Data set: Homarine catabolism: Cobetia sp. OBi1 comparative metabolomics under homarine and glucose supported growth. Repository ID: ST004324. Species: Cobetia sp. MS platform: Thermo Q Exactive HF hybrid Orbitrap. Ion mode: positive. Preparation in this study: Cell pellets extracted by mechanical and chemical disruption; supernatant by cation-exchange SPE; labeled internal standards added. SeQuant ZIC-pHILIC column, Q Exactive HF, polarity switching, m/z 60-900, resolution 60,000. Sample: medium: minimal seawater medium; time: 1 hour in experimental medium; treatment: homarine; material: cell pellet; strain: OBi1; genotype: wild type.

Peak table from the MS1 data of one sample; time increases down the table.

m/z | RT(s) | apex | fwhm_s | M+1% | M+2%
447.347 | 643 | 1.4e4 | 26 | - | -
828.217 | 643 | 1.3e4 | 7 | - | -
104.037 | 643 | 1.2e4 | 39 | - | -
150.091 | 643 | 1.0e4 | 6 | - | -
107.034 | 644 | 7.8e4 | 11 | - | -
69.034 | 644 | 7.4e4 | 9 | - | -
81.034 | 644 | 5.0e4 | 9 | - | -
103.956 | 644 | 3.7e4 | 79 | - | -
158.165 | 644 | 3.3e4 | 70 | - | -
206.048 | 644 | 2.5e4 | 9 | - | -
284.860 | 644 | 2.3e4 | 11 | - | -
87.045 | 644 | 1.9e4 | 12 | - | -
71.050 | 644 | 1.8e4 | 22 | - | -
101.024 | 644 | 1.7e4 | 8 | - | -
152.071 | 644 | 1.1e4 | 18 | - | -
252.144 | 645 | 7.3e4 | 64 | - | -
144.077 | 645 | 6.6e4 | 24 | - | -
356.155 | 645 | 3.5e4 | 11 | - | -
103.087 | 645 | 3.5e4 | 45 | - | -
115.039 | 645 | 2.8e4 | 10 | - | -
230.248 | 645 | 2.7e4 | 61 | - | -
124.061 | 645 | 2.5e4 | 10 | - | -
94.071 | 645 | 2.5e4 | 9 | - | -
101.108 | 645 | 2.4e4 | 58 | - | -
822.271 | 645 | 2.3e4 | 10 | - | -
245.096 | 645 | 2.1e4 | 13 | - | -
179.073 | 645 | 2.1e4 | 9 | - | -
128.107 | 645 | 2.0e4 | 12 | - | -
186.076 | 645 | 2.0e4 | 9 | - | -
220.133 | 645 | 1.5e4 | 17 | - | -
75.094 | 645 | 1.5e4 | 49 | - | -
561.178 | 645 | 1.4e4 | 8 | - | -
128.082 | 645 | 1.2e4 | 19 | - | -
360.150 | 645 | 1.2e4 | 10 | - | -
186.196 | 645 | 1.1e4 | 40 | - | -
234.185 | 645 | 8.3e3 | 8 | - | -
119.060 | 646 | 7.8e4 | 8 | - | -
126.055 | 646 | 6.5e4 | 11 | - | -
130.086 | 646 | 5.1e4 | 12 | - | -
140.082 | 646 | 4.9e4 | 6 | - | -
567.134 | 646 | 4.1e4 | 15 | - | -
112.051 | 646 | 3.7e4 | 9 | - | -
89.071 | 646 | 3.6e4 | 29 | - | -
102.067 | 646 | 3.5e4 | 10 | - | -
126.066 | 646 | 3.4e4 | 8 | - | -
123.115 | 646 | 3.0e4 | 6 | - | -
168.065 | 646 | 2.6e4 | 11 | - | -
260.053 | 646 | 2.5e4 | 11 | - | -
129.102 | 646 | 2.3e4 | 28 | - | -
343.054 | 646 | 2.1e4 | 11 | - | -
331.143 | 646 | 2.0e4 | 15 | - | -
632.170 | 646 | 1.9e4 | 17 | - | -
114.067 | 646 | 1.7e4 | 31 | - | -
230.140 | 646 | 1.6e4 | 9 | - | -
213.093 | 646 | 1.6e4 | 5 | - | -
439.192 | 646 | 1.5e4 | 14 | - | -
150.027 | 646 | 1.5e4 | 28 | - | -
133.061 | 646 | 1.5e4 | 21 | - | -
157.097 | 646 | 1.4e4 | 25 | - | -
226.053 | 646 | 1.3e4 | 42 | - | -
286.471 | 646 | 1.1e4 | 6 | - | -
115.076 | 646 | 1.0e4 | 11 | - | -
82.066 | 647 | 2.0e4 | 19 | - | -
60.067 | 647 | 1.7e4 | 19 | - | -
148.073 | 647 | 1.7e4 | 9 | - | -
389.089 | 647 | 1.5e4 | 7 | - | -
129.139 | 647 | 1.5e4 | 24 | - | -
133.063 | 647 | 1.5e4 | 35 | - | -
270.147 | 647 | 1.5e4 | 18 | - | -
240.142 | 647 | 1.3e4 | 28 | - | -
210.097 | 647 | 1.2e4 | 8 | - | -
563.182 | 647 | 1.1e4 | 7 | - | -
388.145 | 648 | 5.6e4 | 11 | - | -
91.042 | 648 | 2.2e4 | 14 | - | -
195.088 | 648 | 2.0e4 | 13 | - | -
229.199 | 648 | 1.4e4 | 25 | - | -
160.060 | 649 | 2.1e4 | 8 | - | -
123.092 | 649 | 2.1e4 | 48 | - | -
294.076 | 649 | 2.1e4 | 19 | - | -
99.092 | 649 | 1.7e4 | 9 | - | -
217.107 | 649 | 1.7e4 | 21 | - | -
106.065 | 649 | 1.7e4 | 26 | - | -
100.051 | 649 | 1.6e4 | 8 | - | -
142.050 | 649 | 1.6e4 | 6 | - | -
113.046 | 649 | 1.5e4 | 8 | - | -
148.112 | 649 | 1.5e4 | 7 | - | -
256.165 | 649 | 1.4e4 | 25 | - | -
198.124 | 649 | 1.3e4 | 22 | - | -
439.130 | 649 | 1.3e4 | 10 | - | -
245.042 | 649 | 1.1e4 | 6 | - | -
222.097 | 650 | 3.7e4 | 11 | - | -
212.074 | 650 | 3.2e4 | 19 | - | -
468.064 | 650 | 2.0e4 | 16 | - | -
132.965 | 650 | 1.9e4 | 29 | - | -
185.042 | 650 | 1.6e4 | 18 | - | -
210.058 | 650 | 1.4e4 | 26 | - | -
275.277 | 650 | 1.3e4 | 46 | - | -
355.934 | 651 | 6.8e4 | 92 | - | -
190.050 | 651 | 3.6e4 | 113 | - | -
188.055 | 651 | 3.4e4 | 8 | - | -
